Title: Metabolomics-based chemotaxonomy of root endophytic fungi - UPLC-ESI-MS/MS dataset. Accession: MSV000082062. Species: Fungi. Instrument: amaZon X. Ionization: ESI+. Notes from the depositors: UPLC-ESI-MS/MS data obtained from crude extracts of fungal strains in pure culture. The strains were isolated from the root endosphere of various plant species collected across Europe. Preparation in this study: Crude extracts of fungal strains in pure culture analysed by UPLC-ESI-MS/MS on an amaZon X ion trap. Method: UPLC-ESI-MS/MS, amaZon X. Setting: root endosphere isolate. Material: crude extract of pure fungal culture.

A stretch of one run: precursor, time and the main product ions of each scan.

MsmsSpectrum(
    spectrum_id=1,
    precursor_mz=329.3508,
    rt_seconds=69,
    peakList=[(121.0532,12),(131.1026,26),(182.9592,16),(191.0843,19),(198.8956,44),(199.0883,24),(200.0218,13),(229.1908,25),(229.9906,25),(231.0141,100),(231.9278,14),(237.1902,62),(243.0500,30),(253.9115,18),(255.1966,11),(266.0844,39),(293.1469,16),(297.0531,12),(301.0522,11),(301.2442,17),(309.9279,16),(313.0229,13)]
)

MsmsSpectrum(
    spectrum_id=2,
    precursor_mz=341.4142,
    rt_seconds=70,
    peakList=[(110.9861,100),(122.0728,31),(179.0839,19),(180.0529,19),(190.0530,49),(195.0969,18),(215.1468,28),(245.0221,20),(252.9905,33),(265.1340,28),(267.2096,34),(281.9910,52),(285.1672,91),(289.1949,27),(295.8029,54),(298.9633,28),(300.0842,35),(307.3691,19),(322.1190,31),(323.2406,33),(325.0920,34),(328.0220,25)]
)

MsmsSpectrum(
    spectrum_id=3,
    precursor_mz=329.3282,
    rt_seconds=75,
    peakList=[(114.0844,18),(127.1470,24),(130.9905,16),(171.0218,16),(199.0477,59),(219.1779,18),(221.9277,16),(224.1469,18),(230.1154,9),(231.1124,100),(237.1809,14),(238.2492,12),(248.0843,16),(255.1786,11),(265.3027,7),(271.1788,8),(283.3279,8),(297.1797,17),(307.8965,8),(310.8347,8),(311.3528,8),(312.1155,10)]
)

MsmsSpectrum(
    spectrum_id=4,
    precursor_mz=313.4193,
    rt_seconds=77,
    peakList=[(109.0757,72),(111.0525,45),(121.1155,31),(123.1606,87),(137.1024,26),(151.1156,31),(169.2095,35),(172.2184,38),(173.2076,41),(237.1329,55),(238.0522,27),(244.1155,52),(252.8037,24),(257.1402,46),(258.2087,34),(266.0529,84),(267.1158,24),(269.0546,28),(290.8390,100),(295.1125,37),(295.9590,30),(298.8032,32)]
)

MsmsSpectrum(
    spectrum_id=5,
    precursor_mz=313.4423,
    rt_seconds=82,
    peakList=[(109.1158,47),(112.0846,40),(123.0633,80),(134.9906,49),(191.2093,78),(196.0527,79),(212.1780,40),(238.1855,90),(239.9280,62),(252.0527,73),(252.9906,43),(256.0433,59),(257.0214,69),(257.2755,43),(266.9643,48),(268.2092,65),(269.1216,63),(269.3380,48),(271.0527,45),(287.8042,43),(288.7719,74),(297.1312,100)]
)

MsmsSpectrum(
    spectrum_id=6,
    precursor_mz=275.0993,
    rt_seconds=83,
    peakList=[(128.1156,8),(135.1160,10),(148.0844,7),(154.9592,7),(158.9592,19),(177.0747,45),(189.0216,8),(189.2133,10),(191.1154,7),(192.0220,12),(197.0298,10),(201.0534,16),(211.0535,10),(221.0612,7),(222.1156,15),(232.0224,14),(247.1909,37),(252.7716,21),(255.0667,41),(255.3217,9),(256.1750,11),(257.1224,100)]
)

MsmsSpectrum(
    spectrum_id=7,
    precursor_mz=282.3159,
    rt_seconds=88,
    peakList=[(133.0267,14),(135.1019,24),(139.1390,23),(151.0871,34),(152.1779,26),(161.1072,16),(170.1780,13),(177.0041,14),(177.9905,15),(184.1593,19),(221.0845,14),(226.1471,30),(233.1156,13),(245.2504,23),(246.2121,15),(247.1376,100),(247.2885,13),(248.2194,49),(262.2097,32),(263.2051,47),(264.1785,17),(265.2235,92)]
)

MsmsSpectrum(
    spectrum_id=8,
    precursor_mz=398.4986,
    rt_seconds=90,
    peakList=[(130.9595,39),(198.2094,58),(210.9282,40),(264.8968,39),(271.1794,67),(287.2718,42),(295.2249,47),(309.2719,38),(310.0011,74),(323.3177,52),(324.1592,49),(334.1271,45),(335.9285,51),(336.1194,43),(338.0853,75),(363.2716,51),(374.0844,60),(380.2688,74),(381.1469,49),(387.7118,100),(388.9044,44),(393.9961,99)]
)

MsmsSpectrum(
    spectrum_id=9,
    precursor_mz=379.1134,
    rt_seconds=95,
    peakList=[(133.0805,23),(141.0935,22),(145.0644,26),(147.1468,27),(157.0497,77),(159.1449,100),(171.0225,90),(187.1097,29),(197.0942,77),(199.1716,25),(211.1779,22),(213.1007,35),(227.1562,24),(239.1880,48),(251.0846,62),(252.0968,32),(253.2220,73),(293.1855,25),(295.1492,78),(309.1796,41),(332.9912,29),(334.0974,54)]
)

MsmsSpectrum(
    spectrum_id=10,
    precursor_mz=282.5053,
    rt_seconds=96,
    peakList=[(122.8409,16),(135.1580,12),(137.1033,14),(149.1274,6),(152.0843,12),(163.0229,17),(165.0369,10),(174.9904,11),(177.1189,10),(191.2095,9),(205.1472,6),(207.1836,6),(210.1164,7),(211.2074,15),(223.1783,9),(223.9592,14),(245.1919,15),(247.2086,100),(248.1895,19),(252.1781,6),(263.1770,22),(265.2143,88)]
)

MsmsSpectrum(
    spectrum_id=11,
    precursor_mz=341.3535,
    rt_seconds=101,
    peakList=[(109.0575,57),(123.1009,59),(149.1152,16),(153.0219,15),(192.8662,16),(195.0893,35),(251.0530,13),(265.1777,25),(267.1513,17),(281.2209,45),(282.9916,27),(285.3071,100),(286.0848,13),(298.0595,17),(305.0840,15),(312.9914,39),(314.1469,21),(319.3030,23),(322.1030,29),(322.8798,30),(325.1155,15),(329.2405,14)]
)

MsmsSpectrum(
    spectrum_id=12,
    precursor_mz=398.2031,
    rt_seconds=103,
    peakList=[(133.9904,26),(141.9593,28),(147.0530,28),(157.0467,47),(183.1780,25),(211.1700,59),(216.8658,30),(239.1685,27),(253.1994,76),(272.0735,27),(305.9280,26),(310.1292,25),(315.1834,33),(327.2732,25),(335.2401,43),(338.2742,24),(341.3040,35),(350.0895,61),(361.4302,25),(363.2298,100),(364.2208,32),(378.4073,78)]
)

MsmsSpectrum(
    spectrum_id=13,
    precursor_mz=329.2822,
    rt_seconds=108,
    peakList=[(161.2094,28),(191.0529,10),(196.2091,9),(199.0623,100),(205.0532,15),(208.0532,14),(215.2405,12),(219.1355,12),(231.1102,72),(237.1907,45),(245.9905,9),(255.1345,21),(271.2093,9),(277.8382,10),(283.1427,47),(308.0533,13),(310.9154,42),(311.2351,10),(313.1155,9),(314.9282,11),(319.9600,10),(326.7491,10)]
)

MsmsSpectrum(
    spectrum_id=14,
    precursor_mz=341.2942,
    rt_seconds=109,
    peakList=[(109.1396,100),(134.9906,27),(151.1268,47),(177.1065,44),(177.9592,29),(187.7716,26),(214.1420,66),(223.2087,23),(229.1089,42),(239.2243,23),(247.1481,28),(267.1317,33),(282.2479,43),(292.0847,30),(294.8658,35),(295.1111,39),(302.0856,21),(305.0845,23),(310.9319,36),(312.0843,28),(321.9849,56),(328.6892,54)]
)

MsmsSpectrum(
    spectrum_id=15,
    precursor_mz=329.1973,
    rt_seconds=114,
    peakList=[(113.0383,18),(131.0450,12),(183.0844,23),(191.0394,41),(199.0164,100),(215.1140,22),(219.1476,25),(231.0085,90),(231.1917,18),(238.2727,10),(252.2720,11),(255.1709,30),(263.1159,11),(269.1779,9),(270.9599,8),(283.0536,20),(294.1780,34),(297.0440,21),(300.1780,10),(301.0039,9),(313.1469,9),(314.9860,10)]
)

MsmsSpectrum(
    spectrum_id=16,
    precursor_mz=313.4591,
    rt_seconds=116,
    peakList=[(103.1147,26),(125.0353,85),(139.0528,49),(151.0234,39),(161.0219,54),(163.0531,25),(172.2073,39),(182.1154,24),(189.1157,36),(214.9606,21),(215.9590,34),(219.1782,49),(221.1489,70),(227.0874,28),(238.8654,43),(253.1320,57),(257.1497,71),(269.1150,26),(294.0217,26),(294.2691,82),(295.2398,100),(297.1154,38)]
)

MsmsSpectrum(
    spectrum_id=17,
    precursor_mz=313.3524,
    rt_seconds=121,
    peakList=[(109.0779,39),(123.1639,63),(135.0791,34),(159.0547,25),(162.9915,23),(164.9904,35),(171.1158,28),(199.0531,61),(222.2715,20),(229.2258,23),(236.9903,58),(257.2240,100),(267.2094,39),(268.0533,32),(268.2473,19),(269.3370,28),(283.9417,87),(291.7730,43),(292.8340,20),(295.9278,72),(296.9283,56),(299.9593,30)]
)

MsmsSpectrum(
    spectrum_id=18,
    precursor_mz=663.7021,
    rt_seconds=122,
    peakList=[(326.0880,4),(332.0327,4),(346.9280,4),(360.9595,4),(429.8353,5),(451.7407,5),(495.1693,25),(496.2321,6),(527.7422,4),(551.3241,56),(552.3400,24),(553.2900,6),(574.7406,4),(579.1675,4),(581.9969,5),(607.3029,100),(608.3504,17),(624.3968,4),(627.9311,3),(638.8344,4),(642.5566,4),(645.9843,7)]
)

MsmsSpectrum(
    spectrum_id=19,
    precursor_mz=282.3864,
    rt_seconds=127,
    peakList=[(123.0845,11),(129.0368,10),(135.1109,22),(137.1007,11),(139.1185,9),(149.0665,25),(153.1465,9),(163.2025,12),(184.0441,19),(205.2407,13),(241.8549,12),(244.9630,8),(247.1982,100),(248.2918,10),(250.1467,10),(260.1785,8),(263.0307,18),(263.2826,17),(263.8965,13),(264.2161,9),(265.1730,87),(266.2136,26)]
)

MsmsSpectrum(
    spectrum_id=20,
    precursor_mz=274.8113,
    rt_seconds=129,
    peakList=[(135.0224,29),(159.0218,50),(167.1767,25),(173.1671,42),(177.1105,87),(182.9904,13),(183.1808,24),(184.9709,18),(202.9956,21),(218.1156,26),(218.9283,17),(220.9591,17),(223.2731,25),(229.1157,23),(231.1310,17),(233.1167,39),(233.8967,25),(234.9588,14),(245.1128,36),(255.2328,27),(256.0844,22),(257.0651,100)]
)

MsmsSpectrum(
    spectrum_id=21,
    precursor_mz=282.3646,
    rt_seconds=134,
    peakList=[(107.1068,11),(109.1095,9),(135.1733,26),(149.0392,12),(165.0763,22),(167.2094,9),(170.0418,15),(176.1780,11),(177.0856,20),(179.0841,24),(195.2381,11),(196.2095,10),(205.1292,19),(210.9904,9),(219.2092,15),(245.1217,25),(247.2059,73),(257.8346,7),(263.1155,38),(263.9922,13),(265.2066,100),(266.2169,18)]
)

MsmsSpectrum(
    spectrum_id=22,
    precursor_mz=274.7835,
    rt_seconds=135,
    peakList=[(107.0518,6),(114.1157,10),(121.0829,4),(136.1779,11),(160.9909,8),(169.1467,19),(177.1358,100),(188.9656,13),(191.1465,15),(196.8967,18),(200.1783,27),(201.0043,34),(202.9906,11),(213.9711,16),(227.0840,7),(229.0524,5),(244.9603,6),(247.1984,9),(255.0678,18),(255.8889,41),(256.8339,8),(257.1185,36)]
)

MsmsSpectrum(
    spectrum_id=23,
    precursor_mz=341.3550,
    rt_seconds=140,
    peakList=[(103.0844,44),(109.0980,23),(137.0509,56),(163.0220,31),(171.0840,37),(181.0844,85),(196.0892,100),(213.9279,23),(255.9909,97),(265.1619,58),(267.0213,30),(285.2699,68),(286.0219,23),(295.3031,26),(297.2734,60),(303.9590,37),(306.0612,27),(312.8034,32),(319.9745,62),(321.6781,45),(323.8344,26),(325.3977,49)]
)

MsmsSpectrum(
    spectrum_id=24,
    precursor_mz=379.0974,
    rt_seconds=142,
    peakList=[(112.1158,30),(141.1798,25),(155.0240,40),(157.0226,67),(159.0424,71),(163.1468,29),(171.0757,93),(185.1019,72),(197.1289,41),(199.1018,38),(211.1766,24),(213.1141,23),(225.0543,30),(247.1781,24),(251.0733,44),(252.1156,24),(253.0800,100),(260.0408,29),(295.1806,33),(307.2667,33),(309.2426,51),(334.1137,55)]
)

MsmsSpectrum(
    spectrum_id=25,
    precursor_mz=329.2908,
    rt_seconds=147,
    peakList=[(123.0842,15),(130.9594,14),(131.1517,14),(160.9607,16),(166.0530,14),(199.0005,100),(219.0217,8),(229.0219,16),(229.9373,8),(231.0173,83),(232.1158,9),(238.1466,9),(252.0530,7),(255.1620,16),(272.0974,19),(283.1808,15),(297.1046,51),(298.1155,27),(301.1149,13),(310.3656,20),(311.1304,9),(311.7097,14)]
)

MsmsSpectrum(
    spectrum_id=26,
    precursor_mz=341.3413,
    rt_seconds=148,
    peakList=[(108.9998,38),(120.9906,100),(122.9278,50),(124.9903,43),(139.1003,72),(141.0535,64),(156.0215,54),(165.0988,46),(215.1801,48),(216.1157,34),(247.1157,49),(266.0996,72),(282.2651,69),(285.2601,49),(298.9593,54),(308.1154,57),(311.1785,33),(312.3035,30),(320.1173,66),(321.9658,37),(322.3740,71),(324.0316,81)]
)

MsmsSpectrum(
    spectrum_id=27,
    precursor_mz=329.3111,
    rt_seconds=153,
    peakList=[(109.0529,31),(131.1107,13),(186.1154,9),(199.0429,100),(212.9361,12),(228.1778,11),(229.0843,17),(230.2094,10),(231.1162,47),(237.1617,36),(245.0538,30),(248.0884,26),(256.1155,13),(266.0593,18),(269.9908,11),(271.1466,13),(300.0840,11),(310.0479,15),(310.3677,23),(311.2373,65),(313.1581,9),(313.8656,11)]
)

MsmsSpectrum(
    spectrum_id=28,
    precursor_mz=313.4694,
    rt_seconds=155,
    peakList=[(132.9629,49),(137.0000,25),(138.1350,29),(151.1691,73),(152.1703,20),(157.1950,34),(159.1155,19),(191.0880,20),(215.2716,21),(234.0531,20),(239.1779,22),(240.2094,21),(255.1163,55),(255.9600,22),(257.1196,100),(267.2278,57),(268.1159,48),(278.0220,19),(280.7090,19),(289.3343,61),(295.2399,22),(297.2805,29)]
)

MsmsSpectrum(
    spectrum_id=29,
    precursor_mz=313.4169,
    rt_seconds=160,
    peakList=[(102.8967,21),(103.1204,30),(109.1410,90),(117.1058,23),(119.1132,16),(123.0844,24),(164.9589,26),(172.1258,82),(197.2095,51),(215.2018,74),(239.1012,44),(248.9276,20),(257.2866,100),(264.9904,33),(267.1157,82),(268.2404,18),(275.7752,46),(277.3342,17),(281.0203,16),(294.8676,44),(295.8962,32),(300.9906,68)]
)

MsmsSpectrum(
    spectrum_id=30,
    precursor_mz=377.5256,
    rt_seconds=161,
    peakList=[(142.0787,17),(155.0792,27),(157.0958,50),(159.1300,42),(160.0953,18),(171.2011,14),(195.1151,16),(199.0266,34),(209.0971,18),(237.1391,23),(251.0763,100),(252.1104,44),(252.9632,14),(253.2034,24),(293.1160,26),(293.8969,14),(295.1458,35),(301.1469,13),(345.1353,17),(361.1716,13),(373.3030,16),(375.9941,12)]
)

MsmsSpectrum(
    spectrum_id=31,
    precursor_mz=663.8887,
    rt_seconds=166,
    peakList=[(286.1157,6),(334.1512,10),(338.0473,13),(495.1396,15),(496.2662,30),(519.1526,8),(548.9910,6),(549.3450,13),(551.2719,74),(552.2317,16),(552.3915,7),(553.2921,16),(567.0219,6),(568.4298,16),(573.9138,6),(607.2897,100),(607.7211,13),(608.3309,31),(616.7799,7),(617.8242,9),(628.9921,8),(634.8658,13)]
)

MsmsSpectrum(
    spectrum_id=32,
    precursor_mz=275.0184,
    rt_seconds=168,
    peakList=[(107.0844,26),(128.9597,25),(130.9904,64),(135.0211,21),(139.1467,22),(144.0215,27),(151.1784,26),(159.0802,14),(177.1193,73),(203.0849,14),(209.9594,35),(216.8649,47),(220.9908,39),(227.0513,15),(231.1046,15),(245.0218,33),(246.0492,23),(247.0843,47),(255.1211,100),(257.0248,95),(257.2263,79),(257.9692,38)]
)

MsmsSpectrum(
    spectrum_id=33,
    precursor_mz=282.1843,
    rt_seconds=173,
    peakList=[(125.1468,15),(139.0093,20),(142.1721,14),(149.1876,12),(157.1156,10),(163.2011,16),(167.1542,12),(177.1625,25),(185.0682,17),(191.1471,11),(193.2384,17),(195.2090,12),(209.0204,13),(222.2451,16),(247.1397,100),(248.1460,14),(260.7306,29),(263.0860,17),(264.0316,14),(264.1814,11),(264.8124,11),(265.2397,76)]
)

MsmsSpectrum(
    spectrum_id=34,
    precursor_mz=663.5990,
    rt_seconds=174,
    peakList=[(333.0845,13),(335.1472,9),(359.9611,9),(368.0844,6),(390.8031,7),(471.7093,9),(495.2090,26),(496.1107,14),(497.2784,13),(515.8035,10),(551.2373,64),(552.2036,38),(553.2388,17),(589.8431,9),(600.0219,9),(602.0231,9),(605.1730,7),(607.3080,100),(608.3026,23),(626.9597,8),(646.3196,8),(648.7095,13)]
)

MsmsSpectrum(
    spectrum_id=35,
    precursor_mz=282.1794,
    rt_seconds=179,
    peakList=[(121.1086,17),(122.1047,11),(123.1470,23),(125.0792,15),(137.1693,23),(147.0396,14),(153.0974,14),(161.0844,10),(163.1064,44),(165.1713,16),(167.0533,42),(175.0959,10),(179.1544,16),(205.1155,15),(222.0381,8),(223.0219,10),(247.2848,100),(248.1695,19),(263.1156,26),(264.7718,13),(265.1072,32),(265.3253,11)]
)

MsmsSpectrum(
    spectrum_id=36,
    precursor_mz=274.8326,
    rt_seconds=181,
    peakList=[(105.0220,42),(121.1412,45),(135.0407,50),(142.8967,37),(143.9650,36),(174.9299,42),(177.1229,87),(189.0140,100),(202.8031,25),(203.0211,49),(205.0215,29),(214.1469,33),(221.1474,20),(231.1161,32),(244.9902,22),(254.0689,25),(255.0843,49),(256.1156,25),(257.0518,41),(257.3061,25),(258.1158,23),(268.1781,27)]
)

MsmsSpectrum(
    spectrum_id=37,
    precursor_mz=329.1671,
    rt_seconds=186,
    peakList=[(105.0844,45),(110.1466,46),(135.1779,49),(186.9609,51),(198.9305,100),(199.0672,41),(217.0447,32),(229.0001,28),(231.0634,92),(232.0532,79),(237.0731,33),(245.0216,28),(247.9906,31),(265.2092,48),(267.1241,38),(283.2183,39),(285.1431,95),(286.9547,33),(293.8343,34),(295.0540,62),(309.1893,58),(311.2496,35)]
)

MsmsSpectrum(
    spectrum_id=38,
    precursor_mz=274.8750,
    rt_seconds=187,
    peakList=[(108.0530,20),(149.8304,5),(173.0218,25),(177.0040,69),(183.1510,38),(203.9976,50),(211.1155,20),(222.0514,12),(229.0832,7),(232.9586,7),(237.0170,4),(242.9902,16),(245.0525,14),(247.1780,55),(255.0795,28),(257.0879,100),(258.0530,27),(271.7402,22),(273.2416,53)]
)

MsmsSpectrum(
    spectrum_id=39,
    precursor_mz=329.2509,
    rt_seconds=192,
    peakList=[(127.0845,11),(133.0073,17),(174.9594,21),(198.9910,100),(216.0531,12),(220.2715,15),(231.0672,85),(235.2180,22),(237.1905,37),(239.0218,18),(249.9907,11),(257.9904,18),(281.9056,21),(283.2126,39),(285.0689,12),(295.1158,16),(300.9594,11),(303.9905,11),(310.1371,49),(311.1786,10),(312.8836,23),(313.2752,12)]
)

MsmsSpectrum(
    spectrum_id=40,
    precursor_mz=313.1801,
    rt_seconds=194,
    peakList=[(109.0785,25),(114.9905,42),(122.9948,52),(131.9907,28),(133.0385,100),(136.1156,64),(139.9593,30),(145.0971,26),(161.1157,46),(218.0850,33),(219.0215,24),(221.0535,29),(228.1158,31),(252.2110,36),(257.2565,25),(267.1097,58),(271.2095,24),(283.1411,67),(292.9662,31),(293.2252,94),(294.0844,65),(294.9931,37)]
)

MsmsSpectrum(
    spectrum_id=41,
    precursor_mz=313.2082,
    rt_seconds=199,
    peakList=[(101.0082,45),(111.1470,34),(115.0221,29),(123.0769,47),(144.9798,46),(155.9905,53),(162.9903,42),(179.0847,31),(187.0531,100),(199.0532,30),(206.9590,38),(211.2094,40),(253.0839,34),(253.8348,36),(266.9316,96),(269.3036,52),(283.2716,40),(292.1725,63),(294.9748,62),(295.1526,37),(297.1674,40),(297.9282,28)]
)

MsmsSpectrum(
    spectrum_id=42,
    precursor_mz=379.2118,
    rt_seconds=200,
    peakList=[(157.0454,100),(159.1094,96),(160.1698,27),(171.0019,33),(173.1467,25),(194.1795,21),(197.0497,22),(217.0415,30),(239.0296,25),(251.0869,38),(252.1240,26),(253.0811,74),(271.2403,21),(283.2972,34),(293.2292,21),(307.2133,25),(309.3165,21),(318.8864,26),(334.1240,53),(337.9902,26),(350.9211,20),(360.1176,26)]
)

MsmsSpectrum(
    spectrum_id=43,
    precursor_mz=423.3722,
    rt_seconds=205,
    peakList=[(150.9914,42),(219.2191,30),(254.1782,23),(280.0217,38),(285.2108,40),(292.9042,53),(326.1155,25),(335.1324,29),(340.0231,25),(364.0635,58),(377.1687,45),(378.1583,33),(379.1396,44),(385.8974,42),(387.1348,100),(393.0844,29),(393.8031,24),(401.1780,29),(403.9787,76),(405.1131,30),(407.1096,34),(407.2741,33)]
)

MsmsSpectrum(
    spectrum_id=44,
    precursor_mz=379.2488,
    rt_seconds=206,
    peakList=[(123.1124,21),(134.9908,22),(144.0387,34),(157.1060,30),(159.0930,75),(170.9764,100),(183.9985,23),(199.1570,39),(212.9847,26),(227.0843,41),(229.0529,20),(251.1373,26),(252.1169,71),(253.2062,82),(258.2405,52),(262.0843,23),(293.0518,57),(295.1378,31),(309.2006,77),(323.2176,26),(362.2777,38),(362.9287,21)]
)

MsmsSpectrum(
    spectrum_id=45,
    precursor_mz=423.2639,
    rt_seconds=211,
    peakList=[(216.0535,64),(278.8654,48),(287.8657,52),(291.0530,54),(310.1375,72),(323.0218,40),(338.9530,62),(349.8344,77),(350.1264,69),(361.9434,74),(362.9750,75),(378.1541,50),(398.7095,40),(399.9472,48),(402.1395,46),(403.4673,48),(404.0779,100),(404.9928,65),(406.0682,88),(409.4905,43),(418.9908,69),(421.1725,45)]
)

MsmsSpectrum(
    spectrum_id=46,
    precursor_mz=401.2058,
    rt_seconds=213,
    peakList=[(133.0921,100),(144.9799,86),(177.0905,89),(188.9232,52),(194.9384,47),(207.1508,77),(215.0714,51),(221.0914,40),(239.1119,34),(251.0790,63),(272.0220,24),(289.3052,33),(295.1391,23),(300.1157,26),(313.1202,79),(319.1151,29),(339.0744,39),(357.0912,86),(361.3660,32),(366.0980,33),(382.8452,55),(384.0618,37)]
)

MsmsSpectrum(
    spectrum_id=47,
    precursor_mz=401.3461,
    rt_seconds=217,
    peakList=[(133.0869,100),(145.1109,35),(151.0344,8),(152.9907,8),(176.9784,17),(188.7804,7),(195.0688,23),(206.9403,9),(215.0020,18),(239.0933,11),(246.8654,9),(251.0448,12),(295.0868,21),(295.2200,9),(313.1738,23),(337.8060,10),(357.2258,20),(358.1785,9),(382.0146,18),(383.2209,10),(383.9961,16),(399.3288,11)]
)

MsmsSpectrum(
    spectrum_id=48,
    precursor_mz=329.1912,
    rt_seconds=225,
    peakList=[(129.0215,14),(199.0195,100),(199.9590,13),(219.1355,20),(231.0283,59),(232.0509,27),(243.1781,30),(253.8655,13),(255.2265,14),(257.1154,10),(266.9510,11),(273.7091,15),(285.1826,9),(287.8029,13),(295.1090,25),(296.0524,19),(297.0218,26),(297.9282,17),(309.1769,20),(310.0219,13),(310.8350,50),(311.1281,26)]
)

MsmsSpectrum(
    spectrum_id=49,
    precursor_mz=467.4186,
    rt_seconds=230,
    peakList=[(204.0844,18),(206.1157,20),(255.0351,23),(266.0530,29),(361.2380,27),(379.1127,49),(403.1182,22),(405.0800,22),(423.1715,100),(423.3585,19),(423.8531,23),(424.1530,70),(424.9594,17),(426.2208,20),(431.9913,21),(447.0728,30),(447.7945,20),(448.1388,44),(448.8966,28),(449.1953,43),(451.0569,25),(460.9280,26)]
)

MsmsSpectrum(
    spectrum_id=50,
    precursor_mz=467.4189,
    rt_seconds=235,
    peakList=[(209.0528,14),(303.8242,12),(312.8914,14),(317.0734,10),(327.8969,20),(331.1782,11),(334.1015,27),(341.3658,11),(343.9281,14),(353.0221,18),(379.1190,16),(382.1664,11),(405.1506,16),(406.0533,15),(422.0374,29),(423.1625,100),(428.3354,12),(431.2094,27),(448.1946,36),(448.9908,16),(449.1983,13),(450.8521,15)]
)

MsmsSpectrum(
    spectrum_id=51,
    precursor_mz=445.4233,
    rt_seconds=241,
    peakList=[(133.0392,100),(145.0901,37),(177.0994,35),(189.1031,41),(195.1333,24),(207.0502,19),(213.1224,23),(215.0541,19),(233.0072,31),(239.1109,34),(251.1068,61),(253.9913,16),(295.0922,47),(313.1318,41),(339.0989,63),(357.1472,63),(383.0976,25),(401.0967,31),(425.9911,27),(427.1504,48),(428.1150,34),(429.1665,29)]
)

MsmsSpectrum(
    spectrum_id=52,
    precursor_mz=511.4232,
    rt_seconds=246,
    peakList=[(173.1776,23),(248.9555,31),(251.1117,19),(285.0334,40),(337.7413,15),(346.0216,9),(380.1780,19),(391.3347,11),(405.2654,50),(423.0537,23),(449.1785,17),(454.0153,68),(455.0529,11),(465.8965,12),(467.0419,100),(467.3321,39),(468.1157,23),(469.0646,10),(492.0713,18),(493.1470,13),(493.3814,8),(509.7094,12)]
)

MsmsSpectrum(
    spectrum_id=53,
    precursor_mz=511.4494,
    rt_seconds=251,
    peakList=[(215.0219,21),(263.0032,35),(270.9292,29),(273.0708,42),(317.1818,41),(333.1470,19),(361.0792,20),(379.1516,22),(405.1435,25),(413.3351,19),(423.0804,46),(430.1155,19),(433.1196,25),(451.1998,25),(455.0224,20),(467.2523,100),(468.4589,27),(469.1263,39),(480.8777,23),(493.0817,62),(494.1519,20),(495.1896,39)]
)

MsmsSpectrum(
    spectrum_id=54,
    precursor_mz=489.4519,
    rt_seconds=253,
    peakList=[(145.1448,50),(177.0681,96),(215.0757,64),(221.0942,29),(239.0273,61),(240.0616,21),(251.1263,55),(283.0486,32),(295.0638,42),(327.2405,24),(339.0464,27),(383.2514,26),(400.8002,22),(401.1934,100),(402.1509,34),(413.9906,21),(427.1200,30),(445.2538,87),(453.0844,25),(470.0933,29),(471.0273,64),(473.2376,35)]
)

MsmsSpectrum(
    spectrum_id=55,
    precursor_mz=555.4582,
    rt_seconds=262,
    peakList=[(261.8588,21),(266.0521,15),(289.1580,81),(316.9284,34),(333.1465,21),(336.0844,18),(425.1176,53),(426.1160,24),(455.9579,16),(462.1781,31),(476.1469,25),(493.0532,27),(507.8968,20),(511.1789,100),(512.9282,25),(518.9313,36),(519.9282,18),(524.4607,33),(526.2101,16),(531.6497,39),(536.2112,43),(537.2322,37)]
)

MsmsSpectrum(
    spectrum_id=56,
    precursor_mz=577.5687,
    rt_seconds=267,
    peakList=[(171.0578,21),(177.0328,65),(188.9676,29),(215.0347,40),(216.0478,20),(220.9518,33),(239.0900,50),(259.1764,33),(265.1377,22),(283.1503,92),(295.2075,33),(327.1297,43),(339.1550,23),(371.2120,19),(383.1595,19),(401.2747,19),(446.1510,25),(471.0010,32),(471.2600,20),(489.2187,87),(533.2068,100),(534.2122,36)]
)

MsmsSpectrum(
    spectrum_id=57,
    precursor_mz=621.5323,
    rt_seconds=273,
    peakList=[(176.9771,25),(195.0588,32),(215.0154,58),(239.1600,24),(251.0835,25),(259.1178,22),(264.9418,26),(283.1659,67),(295.1257,54),(327.0966,59),(339.1614,55),(357.1805,22),(371.1043,42),(383.1573,40),(402.1261,29),(415.1575,25),(426.9141,20),(533.2142,32),(535.2731,27),(577.2158,100),(577.8660,27),(603.2247,55)]
)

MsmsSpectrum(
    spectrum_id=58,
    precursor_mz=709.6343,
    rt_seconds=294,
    peakList=[(214.9485,62),(383.1789,61),(455.2216,41),(475.0545,51),(515.1545,42),(558.0221,40),(561.0868,52),(564.3030,38),(576.0843,48),(588.1416,40),(621.3176,63),(626.8365,43),(632.1162,37),(644.8955,36),(649.8369,45),(650.5385,52),(663.7100,40),(672.9127,35),(675.1073,100),(683.2725,38),(689.7219,35),(690.0505,72)]
)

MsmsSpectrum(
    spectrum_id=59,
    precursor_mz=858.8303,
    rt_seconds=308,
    peakList=[(460.0220,5),(578.4282,6),(645.1137,4),(645.7739,8),(677.7550,5),(678.0537,4),(679.0786,5),(680.9605,5),(698.2800,9),(759.1182,6),(768.8357,6),(794.9843,6),(796.0045,6),(797.4108,9),(810.5275,14),(826.6409,6),(836.3040,7),(839.0153,6),(839.7753,7),(840.0624,11),(841.4019,100),(842.4453,35)]
)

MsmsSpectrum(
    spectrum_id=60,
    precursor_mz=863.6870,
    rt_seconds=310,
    peakList=[(372.2534,30),(408.2169,43),(610.9593,14),(678.5868,22),(716.3339,67),(718.4000,19),(786.8377,16),(799.9504,17),(800.9720,21),(805.8508,14),(814.9092,14),(819.4551,16),(820.2438,15),(830.0585,15),(841.2095,15),(843.0804,25),(843.3217,15),(843.9755,19),(844.4217,100),(844.9904,29),(845.7045,30),(846.4354,22)]
)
